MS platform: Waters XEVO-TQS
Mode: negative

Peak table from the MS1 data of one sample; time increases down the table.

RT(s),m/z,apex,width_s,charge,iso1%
16,191.059,2.0e6,8,-,-
16,191.187,1.6e6,12,-,-
16,426.690,1.5e6,8,-,-
16,96.730,9.8e5,18,-,-
18,162.563,1.4e6,16,-,-
18,190.803,1.4e6,14,-,-
18,191.123,1.2e6,12,-,-
18,78.606,9.3e5,18,-,-
20,297.290,8.7e5,8,-,-
20,727.015,8.5e5,16,-,-
20,78.734,6.5e5,24,-,-
24,194.901,1.9e6,14,-,-
24,194.965,1.7e6,18,-,-
24,282.883,9.2e5,24,-,-
24,173.001,8.3e5,14,-,-
24,147.386,7.5e5,14,-,-
27,113.125,7.0e5,29,-,-
27,662.868,5.4e5,16,-,-
29,78.862,8.0e5,18,-,-
31,297.098,8.0e5,18,-,-
31,172.809,7.8e5,24,-,-
31,194.453,5.6e5,10,-,-
31,326.231,4.3e5,14,-,-
33,146.361,9.7e5,20,-,-
33,78.926,7.8e5,24,-,-
33,172.680,6.1e5,29,-,-
35,61.058,1.7e6,29,-,-
35,194.837,7.9e5,24,-,-
35,283.203,6.2e5,31,-,-
37,282.947,1.4e6,16,-,-
39,255.029,9.8e5,20,-,-
39,168.966,3.7e5,8,-,-
41,147.258,2.3e6,10,-,-
41,60.866,1.2e6,35,-,-
41,325.975,1.1e6,22,-,-
43,146.617,2.4e6,27,-,-
43,117.095,1.2e6,20,-,-
43,61.122,1.1e6,41,-,-
43,324.630,1.1e6,37,-,-
45,173.129,1.1e6,6,-,-
